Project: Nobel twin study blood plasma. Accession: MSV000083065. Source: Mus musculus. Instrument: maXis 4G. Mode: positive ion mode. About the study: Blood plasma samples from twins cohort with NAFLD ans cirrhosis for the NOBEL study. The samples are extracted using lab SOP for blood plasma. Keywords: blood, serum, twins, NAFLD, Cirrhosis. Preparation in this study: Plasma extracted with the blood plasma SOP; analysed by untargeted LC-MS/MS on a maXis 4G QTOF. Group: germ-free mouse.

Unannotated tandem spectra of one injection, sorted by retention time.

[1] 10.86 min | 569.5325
127.0968 (38), 144.0028 (39), 221.0210 (36), 317.2647 (66), 347.3009 (38), 354.1895 (48), 404.2288 (46), 425.2248 (36), 433.9809 (38), 451.3720 (37), 472.5609 (39), 485.3907 (35), 566.2660 (38), 566.3322 (91), 566.3812 (45), 567.3288 (46), 567.6413 (40), 569.5350 (999)

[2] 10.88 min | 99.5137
87.0030 (336), 88.0031 (244), 90.9496 (196), 96.0079 (144), 97.0107 (999)

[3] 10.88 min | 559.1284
99.0827 (122), 115.9671 (131), 123.0437 (378), 124.0839 (177), 162.1010 (141), 169.0855 (122), 181.0834 (122), 216.9341 (138), 231.1554 (128), 339.2477 (138), 359.1624 (125), 389.2561 (141), 395.9778 (138), 396.2941 (138), 403.1800 (135), 458.3550 (122), 505.2309 (131), 559.1361 (999)

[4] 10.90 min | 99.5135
79.0004 (293), 80.9401 (197), 87.0044 (407), 88.0046 (365), 89.0041 (359), 97.0110 (999), 98.0075 (766)

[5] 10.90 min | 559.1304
89.0575 (123), 115.0821 (195), 123.0413 (180), 125.0562 (153), 159.9943 (146), 181.1262 (165), 254.1357 (138), 269.1300 (138), 287.0176 (123), 311.1454 (123), 347.2519 (168), 367.1814 (153), 372.1074 (183), 405.0260 (123), 499.3003 (123), 557.2153 (150), 557.2807 (187), 559.1326 (999)

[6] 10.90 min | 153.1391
90.9498 (108), 114.0904 (44), 123.0954 (66), 130.9237 (95), 134.0949 (64), 142.9554 (40), 153.1401 (999)

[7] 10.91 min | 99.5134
77.9959 (59), 79.0004 (111), 87.0085 (367), 88.0055 (999), 89.0034 (114), 90.0071 (111), 96.0070 (117), 97.0120 (761), 98.0076 (284)

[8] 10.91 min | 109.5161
78.0001 (403), 78.9989 (370), 82.9975 (61), 84.0001 (71), 86.0079 (49), 87.0059 (999), 88.0042 (424), 90.9049 (53), 95.0042 (74), 96.0101 (514), 96.9757 (57), 97.0098 (481), 98.0146 (138), 99.0141 (109), 99.9475 (183), 100.0153 (66), 105.0137 (89), 106.0158 (320)

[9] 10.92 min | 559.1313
80.9488 (110), 89.0588 (115), 118.9738 (147), 139.9875 (147), 156.0050 (133), 183.0684 (124), 187.0962 (110), 208.0307 (150), 219.0194 (124), 317.1357 (110), 337.1826 (110), 363.8049 (110), 444.9900 (118), 480.4530 (113), 497.7252 (113), 522.9016 (118), 557.2862 (193), 559.1294 (999)

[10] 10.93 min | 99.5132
77.9979 (83), 80.9428 (83), 87.0058 (384), 88.0055 (505), 88.0632 (30), 89.0043 (361), 96.0110 (450), 97.0109 (999), 98.0080 (361)

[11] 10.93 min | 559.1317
103.0785 (59), 186.9571 (58), 197.0869 (52), 205.1503 (74), 224.0692 (92), 225.0441 (54), 225.0709 (71), 233.1896 (55), 268.9999 (59), 326.8300 (55), 333.2379 (51), 371.1016 (55), 373.0931 (62), 374.0929 (75), 397.2218 (59), 441.2198 (62), 557.2881 (57), 559.1343 (999)

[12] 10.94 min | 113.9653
81.9958 (671), 83.0613 (766), 90.9834 (270), 91.0020 (999), 99.0065 (737), 109.0113 (219), 110.0148 (241), 113.9662 (722)

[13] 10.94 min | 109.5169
77.9999 (238), 78.1134 (65), 78.9992 (114), 80.9417 (58), 82.9978 (75), 83.9978 (53), 86.0091 (54), 87.0064 (999), 88.0060 (107), 89.0026 (64), 95.0132 (65), 96.0107 (843), 97.0099 (240), 98.0170 (108), 98.9515 (46), 99.0128 (118), 105.0150 (117), 106.0146 (136)

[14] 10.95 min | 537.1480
207.0294 (357), 208.0317 (250), 223.0692 (225), 224.0631 (324), 225.0408 (774), 250.9681 (238), 265.0208 (193), 267.0003 (665), 281.0518 (527), 282.0463 (186), 285.0105 (463), 297.0830 (193), 299.0599 (414), 300.0634 (408), 355.0697 (861), 356.0717 (228), 371.1040 (999), 372.1022 (350)

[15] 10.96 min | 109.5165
77.0042 (54), 78.0000 (223), 78.9998 (84), 79.9426 (56), 80.9343 (61), 81.9383 (97), 82.0018 (91), 86.0074 (84), 87.0056 (930), 88.0058 (448), 90.9469 (32), 96.0106 (999), 97.0099 (513), 98.0005 (218), 98.9502 (58), 99.0155 (74), 105.0175 (149), 106.0152 (87)

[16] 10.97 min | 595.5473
77.0072 (34), 99.0648 (37), 113.0761 (45), 117.0379 (59), 123.1208 (40), 137.0997 (34), 151.0267 (34), 157.1011 (39), 183.1023 (52), 325.2553 (41), 343.2689 (75), 353.1612 (45), 364.8392 (34), 488.5770 (37), 525.2243 (34), 577.5446 (51), 579.5748 (37), 595.5529 (999)

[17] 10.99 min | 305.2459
91.0554 (356), 97.0650 (203), 125.0203 (97), 133.9301 (93), 139.1159 (135), 153.9031 (59), 217.8744 (123), 223.1196 (127), 251.1528 (182), 264.8624 (97), 271.2372 (110), 289.2570 (102), 302.1735 (157), 303.2328 (135), 303.3045 (85), 305.2502 (999)

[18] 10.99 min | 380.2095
145.0184 (133), 153.0228 (240), 155.0179 (167), 170.9961 (133), 185.0118 (492), 189.0057 (394), 199.0281 (184), 200.0298 (190), 203.0233 (279), 223.1013 (175), 338.1710 (161), 339.1811 (999), 355.1918 (517), 356.1961 (248), 357.1957 (913), 358.1957 (267), 359.1890 (344), 360.1907 (133)

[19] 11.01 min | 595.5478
77.0081 (19), 93.0355 (20), 113.0453 (13), 117.0390 (16), 117.0683 (15), 121.1023 (29), 123.1178 (17), 143.0544 (12), 206.0758 (12), 265.1069 (14), 325.2550 (16), 326.2641 (14), 331.3025 (15), 371.2410 (18), 577.5427 (99), 578.5352 (31), 579.5223 (12), 595.5489 (999)

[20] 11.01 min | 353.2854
75.0274 (255), 77.0074 (133), 95.0189 (56), 101.0409 (77), 103.0568 (52), 131.0899 (69), 135.0853 (130), 145.1016 (51), 147.0904 (51), 181.0884 (53), 195.0978 (81), 248.1338 (62), 309.0865 (53), 313.2910 (160), 331.3026 (999), 332.3082 (96), 349.3114 (155), 351.1679 (58)

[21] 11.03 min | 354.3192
75.0278 (189), 85.0474 (44), 95.0178 (64), 97.0467 (50), 99.0646 (95), 100.0641 (59), 101.0433 (61), 131.0897 (97), 147.0858 (147), 149.1015 (47), 251.2732 (79), 295.2801 (51), 313.2946 (336), 314.2902 (45), 315.2961 (44), 331.3040 (999), 332.3035 (224), 354.3173 (579)

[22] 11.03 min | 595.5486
77.0077 (53), 85.1026 (53), 99.0630 (104), 107.0872 (53), 113.0790 (67), 137.0597 (67), 141.1287 (62), 155.0993 (64), 195.0992 (53), 293.1702 (55), 295.2826 (92), 325.2567 (82), 455.8095 (55), 497.1814 (57), 577.5323 (56), 579.5516 (81), 593.2978 (100), 595.5496 (999)

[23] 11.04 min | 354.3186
75.0274 (75), 77.0060 (125), 79.0217 (48), 85.0490 (71), 95.0171 (77), 101.0450 (44), 113.0798 (129), 117.0755 (62), 131.0899 (85), 147.0845 (168), 181.0846 (68), 295.2805 (75), 313.2937 (362), 314.2955 (95), 331.3055 (999), 332.3023 (248), 349.3210 (97), 354.3213 (405)

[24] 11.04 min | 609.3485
115.0755 (37), 137.0641 (63), 147.0015 (39), 154.0853 (39), 173.9528 (39), 184.0794 (142), 187.9087 (46), 225.0454 (51), 239.1491 (35), 315.9755 (39), 356.0019 (37), 367.1229 (42), 413.7963 (45), 484.9743 (37), 487.2716 (45), 606.4495 (119), 607.4477 (55), 609.3428 (999)

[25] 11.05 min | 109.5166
77.0837 (59), 79.0025 (190), 80.9413 (294), 85.0087 (76), 86.0063 (195), 87.0061 (873), 87.0601 (81), 88.0058 (930), 89.0073 (112), 95.0150 (93), 95.0326 (140), 96.0112 (999), 97.0106 (980), 98.9629 (85), 99.0148 (88), 105.0150 (90), 106.0161 (494), 107.0198 (133)

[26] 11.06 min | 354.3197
75.0282 (93), 77.0058 (119), 85.0510 (46), 95.0172 (78), 97.1008 (95), 101.0425 (92), 113.0795 (132), 117.0723 (104), 131.0910 (83), 135.0840 (56), 147.0842 (68), 296.2819 (53), 313.2946 (340), 314.2983 (118), 331.3032 (999), 332.3065 (383), 349.3118 (103), 354.3210 (500)

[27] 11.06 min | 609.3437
104.1065 (57), 105.1094 (35), 123.1235 (36), 145.9914 (36), 184.0757 (59), 185.0793 (47), 194.0621 (42), 275.1182 (40), 281.0935 (38), 322.8299 (36), 346.1573 (43), 381.2698 (38), 425.3837 (41), 445.1379 (36), 606.4459 (84), 607.3157 (36), 607.4341 (48), 609.3450 (999)

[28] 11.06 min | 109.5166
77.9984 (71), 80.9411 (62), 82.9974 (85), 83.9989 (133), 86.0097 (197), 87.0067 (728), 88.0066 (942), 89.9528 (76), 96.0117 (479), 97.0110 (999), 98.0078 (311), 98.9565 (145), 100.0092 (90), 106.0162 (130)

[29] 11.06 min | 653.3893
87.0452 (124), 103.0737 (109), 137.0571 (107), 144.9855 (99), 171.1087 (97), 199.0526 (90), 220.9909 (87), 221.1416 (99), 222.0827 (126), 298.1686 (97), 299.1586 (87), 369.0063 (92), 378.2397 (92), 384.0539 (97), 403.1920 (102), 480.1274 (90), 482.3581 (97), 653.3889 (999)

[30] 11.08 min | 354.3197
75.0274 (90), 77.0069 (42), 87.0280 (48), 95.0181 (120), 111.1204 (39), 117.0741 (101), 131.0895 (101), 141.1115 (52), 147.0826 (126), 295.2793 (81), 313.2914 (296), 314.2915 (42), 331.3046 (999), 332.3049 (228), 333.3046 (80), 336.3192 (35), 350.3162 (75), 354.3218 (500)

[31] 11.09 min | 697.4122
82.9485 (138), 96.0168 (162), 133.0867 (169), 135.1185 (158), 144.0779 (186), 193.0842 (172), 198.0491 (141), 199.1213 (134), 242.9365 (200), 251.0842 (179), 268.0098 (141), 286.3585 (158), 311.2982 (152), 367.2086 (127), 473.2142 (155), 695.3570 (231), 695.5784 (148), 697.4042 (999)

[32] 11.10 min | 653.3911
80.9509 (115), 109.1052 (120), 117.0425 (158), 138.9560 (115), 167.1762 (131), 175.1396 (128), 183.0988 (142), 195.1002 (112), 199.0610 (142), 243.0945 (120), 253.1068 (145), 285.1287 (106), 315.1389 (120), 512.1393 (106), 557.0037 (115), 622.5436 (134), 651.4820 (164), 653.3896 (999)

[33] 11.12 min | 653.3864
146.0953 (109), 161.1181 (86), 166.0869 (100), 248.8922 (136), 253.9358 (100), 256.0473 (105), 285.1334 (95), 323.2077 (107), 337.2798 (119), 352.7953 (100), 376.8875 (190), 395.0226 (88), 413.3802 (100), 487.1621 (90), 633.0708 (90), 651.3187 (109), 651.4315 (95), 653.3872 (999)

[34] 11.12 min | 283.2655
88.0746 (348), 97.1066 (550), 109.0972 (348), 111.1201 (662), 114.0952 (561), 120.0566 (415), 135.1216 (831), 184.1725 (359), 192.1744 (348), 195.1747 (359), 209.1833 (370), 219.8682 (348), 235.9471 (404), 244.2253 (393), 247.2477 (999), 265.2483 (674), 267.0211 (471), 281.1399 (404)

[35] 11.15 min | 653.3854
186.9514 (97), 194.9884 (108), 211.0978 (118), 228.9952 (97), 248.0148 (110), 253.2085 (105), 255.1714 (121), 271.2062 (89), 344.3896 (121), 352.2126 (103), 366.1646 (213), 383.7379 (105), 388.7870 (110), 394.1120 (97), 479.0348 (92), 491.0160 (108), 650.9605 (95), 653.3834 (999)

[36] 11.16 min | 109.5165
77.9992 (101), 78.9994 (359), 80.9424 (107), 82.9382 (88), 82.9670 (79), 82.9968 (120), 83.9982 (134), 87.0049 (999), 88.0053 (613), 95.9898 (142), 96.0102 (580), 97.0100 (982), 98.0148 (556), 98.9536 (88), 106.0166 (285), 107.0231 (90)

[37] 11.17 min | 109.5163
77.0036 (57), 77.9991 (160), 78.9998 (245), 80.9414 (59), 81.9983 (81), 86.0091 (59), 87.0064 (698), 88.0056 (821), 88.0707 (65), 89.9934 (76), 96.0098 (587), 97.0114 (999), 98.0140 (394), 99.0146 (85), 104.0177 (73), 105.0136 (52), 106.0157 (730), 107.0187 (67)

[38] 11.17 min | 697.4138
123.0775 (78), 137.0119 (116), 221.1631 (97), 252.1637 (105), 271.0287 (71), 271.1135 (88), 285.0075 (93), 295.1461 (74), 299.2304 (71), 305.8213 (67), 329.2846 (67), 335.7789 (86), 353.1526 (81), 363.1183 (67), 558.1739 (71), 658.9993 (66), 695.3280 (86), 697.4108 (999)

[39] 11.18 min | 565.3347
121.0629 (142), 123.0450 (170), 205.1241 (130), 229.9971 (124), 237.1093 (136), 253.1081 (192), 261.0158 (179), 274.9728 (124), 317.1400 (133), 362.1724 (130), 371.2624 (121), 389.7770 (161), 514.4038 (142), 525.4192 (145), 562.1363 (161), 563.2777 (213), 563.4473 (152), 565.3337 (999)

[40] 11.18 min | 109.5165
78.0013 (203), 79.0016 (160), 80.9403 (138), 87.0054 (747), 87.9565 (60), 88.0050 (788), 90.9481 (40), 95.0123 (144), 95.9892 (51), 96.0099 (739), 97.0121 (999), 98.0153 (931), 98.9495 (41), 99.0171 (60), 100.9480 (60), 105.0141 (151), 106.0161 (783), 107.0203 (122)

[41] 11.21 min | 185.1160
114.9557 (494), 115.9646 (137), 116.9522 (117), 117.9785 (321), 124.0884 (137), 132.9639 (220), 134.9628 (120), 141.9946 (140), 143.9172 (147), 143.9601 (418), 148.9731 (321), 156.9821 (120), 161.9728 (658), 166.9901 (110), 167.1075 (110), 178.9914 (110), 179.9594 (160), 185.1148 (999)

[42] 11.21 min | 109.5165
77.9983 (175), 78.9997 (259), 81.1110 (97), 82.9988 (71), 83.9980 (181), 86.0078 (108), 87.0055 (999), 88.0048 (796), 89.0093 (88), 92.8718 (91), 94.0131 (55), 96.0099 (387), 97.0099 (769), 98.0150 (354), 99.0144 (113), 102.0824 (93), 106.0140 (928), 107.0147 (82)

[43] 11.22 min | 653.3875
115.9654 (85), 166.0916 (118), 213.0224 (136), 224.1346 (85), 239.1375 (120), 287.1323 (87), 295.1535 (87), 325.8757 (87), 363.1070 (92), 369.1944 (94), 391.9612 (96), 495.1593 (120), 527.3471 (87), 564.2659 (101), 603.1161 (94), 635.1130 (99), 650.4421 (134), 653.3829 (999)

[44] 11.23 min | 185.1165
102.9488 (133), 114.9562 (170), 115.9648 (133), 117.9803 (999), 127.9783 (331), 133.9620 (161), 134.9585 (142), 136.9274 (137), 143.9569 (355), 145.9637 (170), 148.9730 (175), 153.9646 (251), 161.1343 (142), 162.9942 (170), 172.0877 (180), 173.9945 (147), 181.9761 (151), 185.1166 (734)

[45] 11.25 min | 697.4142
113.0588 (114), 155.1109 (117), 163.1117 (117), 165.0876 (126), 173.1304 (130), 184.0780 (173), 193.0324 (114), 196.9760 (145), 225.8803 (117), 235.1295 (120), 251.1284 (151), 257.1370 (188), 299.2828 (142), 518.1462 (151), 654.4276 (133), 678.0534 (145), 694.6503 (166), 697.4170 (999)

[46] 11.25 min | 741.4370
83.0868 (149), 127.9461 (132), 133.0890 (145), 149.0481 (182), 164.9197 (152), 175.1364 (341), 180.9966 (159), 188.9942 (132), 239.0947 (142), 283.2605 (132), 299.0631 (149), 355.8383 (152), 383.1876 (152), 517.1191 (189), 536.7838 (135), 616.6830 (175), 661.9555 (283), 741.4446 (999)

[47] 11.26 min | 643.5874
120.9983 (231), 121.0150 (468), 123.1184 (197), 132.9866 (192), 137.0058 (566), 140.0665 (344), 153.0012 (187), 155.0207 (182), 171.0139 (231), 233.1122 (202), 241.1451 (187), 273.1470 (187), 311.1434 (182), 380.9178 (217), 393.2942 (221), 512.4312 (202), 560.8561 (187), 643.5886 (999)

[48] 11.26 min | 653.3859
87.0465 (82), 113.0605 (123), 137.0253 (121), 139.0734 (86), 165.9819 (95), 207.1033 (86), 235.2057 (109), 236.0331 (100), 243.0804 (137), 268.9549 (93), 285.0176 (88), 307.1915 (100), 315.1321 (88), 337.1329 (95), 339.1006 (95), 385.0410 (130), 651.2419 (86), 653.3824 (999)

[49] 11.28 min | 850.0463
131.0736 (64), 171.9916 (52), 184.0744 (119), 195.0965 (53), 209.0404 (49), 269.1365 (60), 312.9441 (68), 431.9555 (51), 517.9252 (64), 675.9846 (66), 682.1107 (64), 693.9858 (61), 799.0867 (59), 807.9059 (53), 807.9965 (999), 808.6169 (51), 809.0106 (109), 850.0444 (177)

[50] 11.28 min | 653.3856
146.0943 (70), 147.1225 (87), 184.0731 (121), 218.0724 (87), 218.1229 (68), 220.1668 (84), 256.0396 (86), 268.0934 (96), 311.1417 (95), 319.8713 (68), 332.3138 (66), 344.1018 (78), 363.2097 (75), 498.1517 (66), 616.1975 (66), 642.0073 (100), 650.3461 (91), 653.3849 (999)

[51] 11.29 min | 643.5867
80.9458 (154), 121.0149 (658), 137.0124 (271), 153.0029 (434), 173.0170 (154), 182.1004 (144), 249.1193 (140), 291.1251 (170), 297.1325 (187), 311.1490 (190), 316.2390 (147), 353.1988 (160), 366.1471 (164), 532.5653 (150), 567.7418 (154), 640.5790 (150), 641.3049 (160), 643.5912 (999)

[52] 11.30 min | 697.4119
104.1149 (67), 115.9654 (74), 142.0615 (72), 181.0917 (62), 184.0721 (111), 203.1060 (65), 209.0767 (72), 219.1595 (60), 271.1725 (62), 329.1575 (92), 349.2765 (69), 385.2274 (60), 413.2673 (82), 437.1808 (60), 476.3202 (60), 476.5757 (67), 688.9036 (82), 697.4120 (999)

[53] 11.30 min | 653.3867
128.9773 (73), 147.0828 (69), 155.1089 (78), 201.1264 (78), 223.1067 (67), 223.2355 (78), 224.9879 (80), 239.1272 (82), 265.1464 (76), 270.1055 (86), 295.1456 (69), 307.1144 (67), 317.1324 (86), 325.6775 (69), 343.3233 (71), 368.9631 (74), 570.8649 (69), 653.3895 (999)

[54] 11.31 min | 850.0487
118.0863 (36), 123.0428 (39), 133.0927 (40), 155.9822 (36), 165.0961 (41), 184.0737 (102), 248.9142 (49), 321.1391 (86), 372.1126 (45), 382.1979 (35), 385.2260 (37), 536.2333 (35), 566.7275 (41), 583.9708 (41), 686.3658 (38), 808.0001 (999), 809.0012 (182), 850.0528 (295)

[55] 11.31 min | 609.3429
177.1055 (37), 184.0855 (53), 223.0718 (44), 225.0415 (41), 263.1342 (52), 269.0154 (39), 283.2674 (61), 291.2140 (52), 297.1317 (38), 344.1948 (43), 345.1424 (42), 353.1557 (44), 353.7479 (41), 377.1116 (36), 606.3333 (40), 607.3271 (133), 607.4568 (58), 609.3461 (999)

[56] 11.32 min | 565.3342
121.1012 (78), 123.0977 (76), 124.0508 (62), 190.8574 (57), 196.0124 (59), 200.0018 (59), 281.1785 (76), 300.9155 (68), 312.3086 (86), 321.1618 (59), 324.9763 (86), 344.3280 (71), 392.9607 (73), 480.7350 (60), 503.6516 (70), 530.2943 (65), 562.0665 (60), 565.3378 (999)

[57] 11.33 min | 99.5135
79.0004 (114), 83.9988 (82), 84.9977 (91), 87.0060 (249), 88.0057 (999), 89.0025 (500), 96.9667 (64), 97.0102 (985), 98.0080 (445)

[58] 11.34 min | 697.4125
140.9348 (73), 171.0705 (79), 184.0721 (77), 193.9636 (75), 221.1127 (104), 239.1019 (85), 272.1461 (77), 323.1422 (87), 327.1266 (89), 357.0280 (98), 367.1744 (118), 393.2940 (79), 396.2536 (93), 528.9236 (81), 534.8336 (75), 690.3726 (116), 694.3774 (83), 697.4144 (999)

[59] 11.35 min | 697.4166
199.1023 (76), 208.0052 (96), 210.1185 (76), 280.1320 (94), 297.0418 (86), 311.2956 (90), 350.2649 (84), 371.1055 (78), 381.1699 (92), 441.9855 (82), 449.0512 (76), 556.7620 (114), 605.4711 (80), 646.3593 (84), 693.3104 (92), 694.4727 (104), 695.5390 (150), 697.4124 (999)

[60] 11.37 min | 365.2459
80.9502 (89), 89.0420 (89), 109.0998 (79), 135.0822 (101), 141.0930 (96), 149.0250 (254), 153.0931 (109), 179.0651 (94), 183.1351 (89), 193.0809 (91), 209.0467 (91), 232.9928 (94), 243.0522 (94), 257.2854 (91), 261.8185 (99), 320.9853 (104), 349.3475 (118), 365.2484 (999)
